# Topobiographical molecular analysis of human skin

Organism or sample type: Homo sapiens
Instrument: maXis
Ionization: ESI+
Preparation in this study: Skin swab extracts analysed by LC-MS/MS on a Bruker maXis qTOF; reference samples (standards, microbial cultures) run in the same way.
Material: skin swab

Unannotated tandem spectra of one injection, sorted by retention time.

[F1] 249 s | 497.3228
(171.1174, 86), (259.0927, 156), (261.1082, 999),
(262.1113, 217), (283.2035, 99), (301.2145, 142),
(319.2248, 355), (320.2267, 84), (383.1636, 121),
(385.1758, 110)

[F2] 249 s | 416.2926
(139.0740, 83), (161.1322, 111), (179.1432, 114),
(241.1951, 86), (259.2043, 193), (277.2159, 999),
(278.2188, 152), (295.2258, 866), (296.2296, 148),
(370.2384, 91)

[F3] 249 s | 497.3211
(259.1009, 132), (261.1088, 999), (262.1119, 84),
(301.2169, 117), (319.2245, 249), (320.2299, 84),
(383.1603, 402), (384.1662, 110), (385.1831, 85),
(495.2599, 87)

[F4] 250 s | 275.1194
(123.0775, 832), (147.0951, 799), (147.1240, 899),
(187.0076, 799), (202.0764, 966), (214.1327, 799),
(242.0164, 899), (267.1359, 866), (271.0823, 999),
(273.0861, 832)

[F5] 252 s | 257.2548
(93.0679, 81), (95.0824, 75), (105.0339, 406),
(109.0984, 86), (117.0882, 110), (156.0479, 75),
(163.0747, 999), (164.0780, 295), (171.0894, 69),
(234.1237, 92)

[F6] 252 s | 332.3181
(105.0336, 480), (106.0359, 141), (111.0754, 75),
(123.0687, 69), (137.0605, 110), (142.1366, 77),
(149.0585, 999), (150.0610, 166), (278.2422, 72),
(314.2703, 218)

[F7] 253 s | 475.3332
(116.0161, 71), (162.0222, 85), (175.1095, 70),
(179.0477, 128), (261.2234, 71), (279.2320, 959),
(280.2358, 154), (297.2426, 999), (298.2458, 234),
(458.2620, 106)

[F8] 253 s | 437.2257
(235.1342, 228), (239.1528, 58), (295.1555, 101),
(317.1327, 162), (318.1418, 90), (319.2225, 60),
(377.1583, 999), (378.1577, 216), (435.2358, 451),
(435.2682, 238)

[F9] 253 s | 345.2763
(99.0805, 105), (105.0326, 400), (106.0361, 167),
(125.1085, 144), (147.0773, 132), (163.0752, 999),
(164.0773, 214), (311.1902, 117), (327.2274, 109),
(343.1988, 148)

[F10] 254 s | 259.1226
(83.9009, 262), (95.0457, 232), (105.0321, 232),
(144.0440, 262), (163.0784, 373), (164.0776, 999),
(165.0849, 262), (207.1394, 242), (236.0995, 252),
(242.2549, 293)

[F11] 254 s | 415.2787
(122.0272, 421), (125.0964, 541), (137.1327, 268),
(161.1325, 285), (171.1007, 702), (179.1443, 347),
(189.1108, 487), (227.1263, 999), (279.2323, 297),
(397.2246, 355)

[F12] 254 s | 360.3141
(81.0160, 70), (105.0326, 470), (134.1020, 103),
(163.0742, 999), (164.0764, 262), (181.1545, 103),
(277.1259, 65), (283.1905, 128), (301.1993, 98),
(302.2049, 93)

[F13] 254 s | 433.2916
(125.0946, 84), (171.1016, 140), (189.1123, 79),
(227.1275, 545), (228.1304, 96), (245.1388, 999),
(246.1411, 136), (397.2217, 221), (415.2318, 545),
(416.2356, 152)

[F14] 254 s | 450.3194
(125.0968, 103), (171.1013, 95), (189.1129, 80),
(227.1279, 519), (228.1313, 126), (245.1381, 999),
(246.1400, 198), (397.2226, 175), (415.2321, 443),
(416.2350, 253)

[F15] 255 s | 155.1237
(95.0844, 166), (97.0290, 66), (99.0419, 72),
(107.0882, 53), (109.1010, 999), (110.1040, 219),
(119.0882, 60), (137.0947, 479), (138.0996, 68),
(139.1000, 55)

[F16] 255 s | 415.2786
(125.1011, 288), (165.1284, 295), (171.1027, 553),
(184.1530, 265), (189.1112, 220), (197.1532, 341),
(227.1287, 734), (229.0800, 227), (261.1108, 999),
(377.2676, 220)

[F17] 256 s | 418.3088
(122.0268, 63), (147.1162, 52), (261.2211, 111),
(262.2241, 42), (279.2306, 999), (280.2337, 214),
(297.2427, 781), (298.2440, 155), (372.2567, 56),
(400.2459, 54)

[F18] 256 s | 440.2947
(205.1204, 530), (241.1946, 398), (283.2039, 433),
(301.2174, 999), (319.2283, 548), (322.1198, 530),
(352.1299, 884), (353.1344, 398), (405.1315, 389),
(411.1452, 469)

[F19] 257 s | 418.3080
(122.0262, 39), (261.2208, 80), (279.2317, 999),
(280.2356, 184), (297.2422, 839), (298.2455, 143),
(299.2480, 38), (372.2556, 63), (400.2530, 37),
(416.2336, 75)

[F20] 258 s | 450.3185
(125.0941, 65), (227.1278, 609), (228.1306, 94),
(245.1377, 480), (246.1403, 119), (255.2091, 79),
(397.2221, 345), (398.2268, 106), (415.2316, 999),
(416.2362, 277)

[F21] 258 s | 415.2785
(125.0953, 216), (171.1007, 238), (189.1113, 128),
(227.1291, 420), (279.2304, 469), (297.2407, 282),
(397.2181, 180), (398.2258, 207), (412.3039, 999),
(413.3080, 695)

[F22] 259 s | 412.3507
(93.0687, 448), (157.0492, 525), (189.1105, 487),
(227.1288, 987), (261.1063, 474), (335.2166, 474),
(393.1918, 500), (397.2242, 641), (398.2328, 423),
(410.2909, 999)

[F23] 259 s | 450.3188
(141.0767, 108), (227.1275, 323), (228.1359, 137),
(241.1464, 108), (245.1380, 427), (307.1541, 111),
(397.2208, 145), (399.2201, 130), (415.2316, 999),
(416.2385, 301)

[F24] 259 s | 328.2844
(144.1022, 33), (167.1427, 251), (168.1447, 57),
(185.1535, 115), (186.1569, 35), (269.1749, 999),
(270.1783, 154)

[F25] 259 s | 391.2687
(116.0149, 250), (162.0212, 606), (195.1737, 999),
(196.1783, 360), (270.1813, 166), (288.2016, 156),
(298.1821, 253), (299.1818, 113), (374.2018, 586),
(375.2036, 240)

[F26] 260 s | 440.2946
(105.0693, 237), (145.1007, 309), (187.1113, 262),
(205.1202, 366), (219.1711, 230), (259.2059, 244),
(301.2139, 999), (302.2221, 327), (319.2254, 723),
(326.1421, 269)

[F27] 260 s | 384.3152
(127.0709, 317), (171.0931, 305), (181.1250, 353),
(183.0631, 317), (211.1410, 364), (227.1243, 423),
(230.1436, 329), (329.1757, 341), (363.2032, 999),
(381.2173, 341)

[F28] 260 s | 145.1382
(103.0756, 999), (106.0401, 105), (109.1000, 228),
(115.0753, 291), (116.9233, 97), (117.0905, 607),
(117.1147, 93), (119.0830, 93), (127.1091, 185),
(129.1209, 114)

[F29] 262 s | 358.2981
(97.0684, 75), (105.0328, 559), (125.1087, 83),
(155.1405, 89), (163.0758, 999), (164.0754, 125),
(179.1027, 72), (305.2049, 78), (312.0893, 86),
(356.2754, 111)

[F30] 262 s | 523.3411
(131.0849, 333), (143.0859, 397), (215.1438, 327),
(233.1578, 365), (291.2202, 333), (327.2304, 391),
(345.2420, 999), (346.2449, 750), (506.2636, 346),
(521.3063, 371)

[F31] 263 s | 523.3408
(105.0679, 239), (117.0706, 164), (131.0853, 188),
(145.0974, 180), (173.1345, 151), (327.2310, 286),
(345.2424, 999), (346.2461, 239), (420.2533, 170),
(506.2621, 151)

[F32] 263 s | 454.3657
(123.0756, 690), (153.0943, 999), (251.1459, 595),
(261.1087, 666), (293.2184, 571), (297.1722, 571),
(303.1465, 595), (325.2593, 571), (420.2452, 571),
(439.2344, 880)

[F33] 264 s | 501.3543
(107.0842, 151), (131.0839, 136), (167.1060, 114),
(261.1100, 534), (287.2364, 239), (305.2482, 999),
(306.2529, 177), (323.2569, 812), (324.2597, 228),
(484.2706, 146)

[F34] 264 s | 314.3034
(105.0330, 423), (130.0471, 105), (147.0747, 175),
(149.0591, 999), (150.0613, 146), (151.1415, 75),
(163.0761, 148), (169.1570, 102), (243.2057, 89),
(279.1904, 89)

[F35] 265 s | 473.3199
(116.0177, 264), (145.0994, 264), (231.2074, 251),
(259.2025, 431), (261.1067, 475), (277.2157, 999),
(295.2268, 312), (455.2619, 475), (456.2432, 369),
(457.2360, 290)

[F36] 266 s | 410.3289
(105.0668, 627), (145.0621, 650), (159.0752, 604),
(205.1263, 627), (225.1461, 929), (344.2751, 627),
(351.2114, 999), (352.2223, 604), (377.2283, 813),
(391.2090, 604)

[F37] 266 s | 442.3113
(171.1167, 213), (187.1449, 138), (219.1722, 123),
(267.2112, 130), (285.2214, 398), (303.2306, 999),
(304.2338, 205), (321.2435, 821), (322.2451, 172),
(396.2589, 108)

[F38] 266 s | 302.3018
(107.0744, 36), (236.2376, 182), (237.2370, 51),
(248.2376, 45), (249.2252, 95), (264.2310, 75),
(266.2479, 999), (267.2506, 221), (268.2527, 55),
(284.2575, 136)

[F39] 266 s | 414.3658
(105.0704, 979), (128.0702, 856), (184.1613, 816),
(307.1528, 612), (337.2438, 632), (379.2476, 979),
(387.2061, 693), (399.2300, 754), (412.2424, 816),
(412.2982, 999)

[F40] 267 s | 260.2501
(106.0853, 971), (150.9933, 170), (186.1090, 156),
(199.1662, 999), (200.1773, 177), (205.1327, 156),
(232.1265, 170), (233.1241, 156), (242.2075, 191),
(245.1507, 156)

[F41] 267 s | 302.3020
(183.1723, 93), (198.0860, 48), (234.2212, 69),
(236.2348, 298), (237.2388, 45), (248.2326, 69),
(264.2320, 116), (266.2476, 999), (267.2505, 194),
(284.2611, 124)

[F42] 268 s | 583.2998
(117.0708, 931), (128.0603, 772), (143.0863, 840),
(144.0846, 681), (147.1169, 840), (155.0858, 681),
(158.1012, 636), (523.2180, 999), (574.3549, 659),
(581.3561, 931)

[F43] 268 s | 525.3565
(105.0684, 304), (163.0745, 416), (199.1444, 416),
(289.1352, 360), (311.2368, 392), (329.2454, 400),
(347.2572, 999), (348.2577, 328), (507.2939, 328),
(523.2109, 703)

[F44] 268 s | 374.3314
(195.1199, 999), (255.2101, 930), (260.2146, 964),
(261.0652, 827), (293.2062, 930), (296.1140, 827),
(308.1640, 930), (308.2594, 827), (340.2511, 895),
(367.1913, 827)

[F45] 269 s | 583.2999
(95.0476, 432), (161.0939, 641), (267.1578, 522),
(323.1935, 447), (377.2523, 641), (481.2638, 507),
(523.2188, 462), (581.2513, 596), (581.3583, 999),
(583.3071, 835)

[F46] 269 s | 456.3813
(113.9414, 560), (168.9250, 540), (211.1277, 520),
(213.1091, 779), (227.1303, 699), (230.1406, 520),
(253.1360, 719), (253.2146, 999), (261.1060, 619),
(277.2318, 819)

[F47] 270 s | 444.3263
(121.0633, 89), (125.0974, 89), (217.1441, 136),
(261.1061, 129), (283.1547, 89), (287.2374, 123),
(305.2479, 999), (306.2482, 161), (323.2603, 479),
(426.2644, 123)

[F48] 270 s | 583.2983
(128.0619, 573), (143.0857, 879), (155.0785, 346),
(225.0745, 346), (435.2698, 373), (458.8636, 413),
(523.2058, 373), (566.2720, 533), (581.3524, 439),
(583.3003, 999)

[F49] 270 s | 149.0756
(105.0328, 999), (107.0477, 200), (130.0113, 163),
(132.0014, 200), (139.9855, 209), (147.0784, 209)

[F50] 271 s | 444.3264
(105.0691, 237), (127.1097, 136), (185.1165, 222),
(261.1122, 156), (287.2416, 140), (305.2488, 999),
(306.2530, 311), (323.2572, 517), (324.2584, 237),
(426.2718, 159)

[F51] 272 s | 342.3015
(105.0327, 494), (144.1009, 74), (157.0482, 82),
(163.0754, 725), (163.1486, 117), (164.0767, 126),
(181.1608, 210), (283.1907, 999), (301.1355, 84),
(340.2396, 78)

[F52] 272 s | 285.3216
(107.0874, 31), (240.2326, 999), (241.2359, 181),
(242.2365, 35), (274.1653, 38)

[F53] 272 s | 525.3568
(265.1104, 362), (301.1288, 362), (311.2409, 309),
(312.2417, 398), (329.2474, 999), (347.2567, 857),
(348.2602, 645), (365.1753, 318), (509.2830, 398),
(523.2993, 530)

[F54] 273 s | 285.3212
(106.0850, 74), (109.0275, 54), (157.0681, 60),
(170.1159, 58), (200.0976, 56), (203.0587, 60),
(240.2323, 999), (241.2344, 219), (248.0952, 62),
(260.0770, 56)

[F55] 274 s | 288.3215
(106.0861, 310), (108.0538, 194), (113.0608, 310),
(122.1112, 217), (163.1558, 186), (233.1929, 225),
(245.1767, 442), (251.1986, 333), (271.1891, 999),
(286.2965, 852)

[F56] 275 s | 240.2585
(97.0604, 75), (105.0327, 567), (106.0376, 81),
(106.1117, 75), (123.0423, 119), (149.0573, 78),
(163.0746, 999), (164.0784, 282), (183.1105, 81),
(223.1191, 72)

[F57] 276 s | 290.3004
(106.0848, 42), (224.2380, 34), (254.2477, 104),
(272.2570, 97), (273.2632, 30), (288.2896, 999)

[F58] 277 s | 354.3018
(109.0985, 252), (111.0859, 243), (123.0423, 224),
(179.1158, 224), (216.1830, 224), (261.1551, 261),
(295.1886, 999), (298.0741, 243), (313.2384, 271),
(352.2147, 261)

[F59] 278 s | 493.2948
(149.0087, 636), (163.1126, 590), (214.0601, 613),
(258.1053, 590), (299.1760, 636), (301.2529, 840),
(305.1485, 613), (319.2688, 659), (364.1308, 568),
(491.2603, 999)

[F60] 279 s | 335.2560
(106.0401, 412), (130.0693, 396), (149.0587, 793),
(150.0615, 999), (199.0640, 412), (277.1063, 507),
(281.2421, 412), (316.2831, 729), (333.1631, 602),
(333.2010, 460)

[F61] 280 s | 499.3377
(162.0214, 271), (261.1097, 999), (262.1131, 283),
(285.2205, 253), (303.2327, 834), (321.2410, 217),
(335.1971, 233), (481.2718, 599), (482.2668, 566),
(483.2531, 228)

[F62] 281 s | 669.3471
(141.0663, 999), (143.0821, 636), (169.1009, 374),
(245.0852, 318), (353.1945, 488), (364.1535, 420),
(367.1950, 329), (373.2545, 352), (387.2145, 340),
(667.3481, 329)

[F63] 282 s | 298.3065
(189.1153, 64), (250.2516, 161), (251.2511, 70),
(263.0864, 59), (263.2399, 66), (278.2434, 64),
(279.1949, 90), (279.2387, 81), (280.2629, 999),
(281.2655, 95)

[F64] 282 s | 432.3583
(115.0540, 151), (183.1169, 163), (227.1281, 333),
(244.1577, 174), (245.1347, 260), (321.2545, 260),
(369.2246, 170), (413.2547, 457), (414.3005, 999),
(415.2964, 383)

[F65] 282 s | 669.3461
(91.0523, 812), (117.0673, 791), (143.0832, 957),
(145.0623, 749), (169.0966, 853), (272.1408, 666),
(280.2658, 791), (316.2837, 999), (529.2288, 708),
(667.3458, 812)

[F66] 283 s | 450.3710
(107.0845, 91), (163.1128, 87), (201.1606, 122),
(254.2035, 98), (339.2671, 133), (414.2996, 999),
(415.3045, 310), (432.3100, 274), (433.3083, 100),
(434.3122, 124)

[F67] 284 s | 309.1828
(137.0580, 743), (138.0628, 615), (147.0804, 589),
(161.0600, 700), (162.0684, 828), (179.0823, 572),
(235.0738, 726), (255.1031, 658), (267.1015, 632),
(291.1923, 999)

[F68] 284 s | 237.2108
(105.0335, 554), (109.0714, 82), (128.0612, 88),
(139.1236, 91), (151.1116, 182), (153.1189, 82),
(155.1095, 82), (163.0753, 999), (164.0791, 119),
(181.0876, 111)

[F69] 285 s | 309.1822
(107.0494, 542), (137.0594, 999), (161.0609, 867),
(163.0775, 626), (167.1055, 614), (175.0742, 578),
(255.1003, 602), (277.1213, 999), (289.1788, 626),
(299.1563, 626)

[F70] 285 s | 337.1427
(91.0586, 297), (184.1477, 511), (211.1351, 321),
(243.0322, 309), (275.1073, 357), (275.2063, 321),
(298.0981, 321), (319.2240, 380), (335.1806, 666),
(335.2192, 999)

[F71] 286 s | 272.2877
(100.0753, 38), (136.1213, 47), (224.2367, 190),
(225.2412, 37), (236.2367, 108), (237.1805, 42),
(237.2473, 45), (254.2469, 999), (255.2508, 189),
(256.2520, 33)

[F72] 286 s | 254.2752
(74.9787, 215), (91.0548, 215), (105.0331, 792),
(113.0644, 241), (133.1023, 276), (137.1304, 241),
(163.0746, 999), (224.2391, 310), (236.2369, 353),
(237.2357, 336)

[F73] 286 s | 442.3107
(119.0885, 544), (139.1095, 531), (145.1012, 632),
(163.1126, 594), (171.1145, 531), (285.2263, 556),
(303.2317, 784), (321.2401, 847), (353.2138, 999),
(425.2544, 721)

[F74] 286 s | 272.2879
(100.0758, 81), (121.1001, 44), (183.1720, 64),
(224.2377, 195), (236.2347, 111), (254.2476, 999),
(255.2503, 305)

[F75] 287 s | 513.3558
(105.0680, 369), (117.0200, 215), (159.1197, 285),
(271.2414, 252), (299.2382, 247), (317.2478, 999),
(318.2508, 308), (478.2669, 336), (495.2875, 406),
(496.2824, 261)

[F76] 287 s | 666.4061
(111.0423, 269), (117.0695, 63), (155.0690, 677),
(156.0720, 120), (173.0783, 196), (217.1052, 112),
(389.1719, 58), (645.3525, 60), (649.3068, 999),
(650.3125, 484)

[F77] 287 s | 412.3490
(127.1157, 769), (135.1197, 640), (143.0911, 615),
(159.1153, 769), (168.0243, 640), (187.1397, 666),
(296.1139, 666), (351.2208, 999), (379.2411, 640),
(410.2858, 871)

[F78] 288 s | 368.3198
(145.1078, 140), (147.1242, 159), (157.0500, 275),
(189.1660, 392), (207.1742, 182), (225.1193, 131),
(309.2072, 154), (310.2073, 187), (366.1380, 999),
(366.2626, 163)

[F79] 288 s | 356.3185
(144.0974, 94), (163.0753, 66), (195.1756, 272),
(196.1774, 75), (213.1848, 149), (214.1882, 88),
(297.2052, 999), (298.2090, 259), (341.2430, 96),
(354.2617, 66)

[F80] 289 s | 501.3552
(116.0166, 292), (261.1079, 548), (287.2381, 245),
(305.2467, 999), (306.2505, 391), (323.2581, 381),
(355.2285, 260), (398.2730, 245), (483.2885, 786),
(484.2770, 313)

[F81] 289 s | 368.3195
(109.1000, 235), (119.0461, 169), (123.1227, 169),
(125.1019, 162), (133.1001, 150), (189.1633, 277),
(234.1999, 162), (239.1242, 253), (366.1366, 999),
(366.2621, 361)

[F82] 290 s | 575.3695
(125.0950, 164), (227.1273, 425), (261.1101, 322),
(262.1079, 203), (337.1039, 999), (365.1376, 345),
(387.2012, 387), (415.2260, 367), (539.2889, 416),
(557.2888, 316)

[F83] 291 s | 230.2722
(119.0875, 328), (125.0964, 342), (143.1104, 356),
(149.0596, 999), (195.1397, 534), (209.0893, 369),
(212.2372, 465), (228.1275, 342), (228.1767, 342),
(228.2657, 479)

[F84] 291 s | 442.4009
(99.0391, 435), (123.0447, 451), (153.0920, 467),
(245.1355, 532), (407.2764, 661), (417.1823, 467),
(439.2631, 596), (439.3210, 435), (440.2699, 806),
(440.3381, 999)

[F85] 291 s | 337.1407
(156.1079, 428), (165.0254, 553), (184.1021, 393),
(188.0890, 464), (210.2236, 393), (249.0451, 393),
(293.1556, 393), (309.0621, 411), (324.6504, 428),
(335.2149, 999)

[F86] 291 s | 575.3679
(227.1259, 166), (261.1102, 492), (337.1039, 999),
(338.1050, 262), (365.1358, 476), (387.1992, 177),
(415.2339, 127), (539.2861, 121), (557.3111, 242),
(573.3359, 121)

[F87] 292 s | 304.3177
(95.0884, 65), (225.2163, 83), (239.2576, 90),
(250.2506, 164), (251.2346, 110), (256.2640, 238),
(268.2629, 822), (269.2654, 188), (286.2739, 999),
(287.2776, 323)

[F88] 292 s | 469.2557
(91.0527, 392), (105.0704, 725), (211.0603, 369),
(261.1055, 535), (267.1949, 309), (350.2105, 333),
(409.1869, 999), (410.1843, 416), (467.2675, 345),
(467.3474, 369)

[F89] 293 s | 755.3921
(143.0832, 375), (194.1070, 432), (195.1148, 999),
(203.1026, 409), (253.1565, 761), (254.1610, 454),
(374.1928, 420), (515.2230, 432), (516.2266, 363),
(753.2915, 397)

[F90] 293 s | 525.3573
(111.0755, 328), (159.0777, 320), (162.0201, 374),
(173.1329, 282), (329.2448, 679), (337.1045, 290),
(407.2767, 343), (489.3269, 374), (507.2822, 999),
(508.2903, 473)

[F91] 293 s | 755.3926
(129.0711, 564), (141.0673, 725), (169.1007, 999),
(195.1180, 854), (209.1350, 661), (253.1554, 516),
(294.2693, 596), (335.1567, 532), (515.2205, 983),
(753.3699, 516)

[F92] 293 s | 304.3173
(107.0846, 409), (153.0917, 442), (227.1103, 475),
(252.2332, 491), (256.2586, 426), (268.2599, 999),
(281.1218, 442), (285.1955, 491), (285.2571, 639),
(286.2757, 639)

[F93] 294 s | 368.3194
(107.0888, 237), (121.1027, 191), (145.1030, 206),
(151.0743, 206), (189.1612, 564), (276.0810, 221),
(302.1728, 198), (309.2051, 869), (366.1372, 999),
(366.2604, 328)

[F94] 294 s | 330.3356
(98.9849, 113), (105.0316, 230), (106.0389, 118),
(121.0961, 67), (143.0507, 72), (149.0590, 999),
(264.2692, 87), (265.2151, 90), (294.2773, 318),
(295.2797, 92)

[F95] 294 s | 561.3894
(213.1115, 382), (227.1261, 739), (245.1391, 314),
(355.2103, 274), (373.2209, 898), (374.2350, 335),
(401.2130, 754), (525.3064, 562), (543.3160, 999),
(544.3182, 278)

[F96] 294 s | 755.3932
(105.0676, 384), (135.0790, 333), (155.0810, 529),
(169.1039, 419), (195.1165, 999), (205.1115, 342),
(210.1347, 324), (253.1571, 495), (254.1661, 350),
(615.2845, 410)

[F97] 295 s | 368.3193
(86.8918, 146), (133.1078, 159), (163.1100, 159),
(197.1190, 159), (273.0862, 146), (351.2116, 159),
(365.1520, 153), (366.0377, 159), (366.1392, 999),
(366.2628, 159)

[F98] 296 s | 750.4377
(129.0697, 476), (141.0708, 428), (157.1017, 416),
(159.0777, 404), (253.1591, 488), (313.1771, 951),
(373.2073, 606), (553.2557, 583), (613.2891, 999),
(673.3163, 654)

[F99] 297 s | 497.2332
(120.0766, 213), (155.1850, 213), (261.1079, 999),
(261.1907, 221), (262.1094, 221), (267.1039, 229),
(307.6723, 213), (365.2233, 221), (386.2414, 221),
(465.2830, 327)

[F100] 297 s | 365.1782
(91.0530, 683), (145.0241, 631), (147.1194, 710),
(151.0423, 867), (221.1576, 657), (224.1688, 657),
(229.1013, 683), (243.0994, 999), (287.0128, 657),
(287.1611, 683)
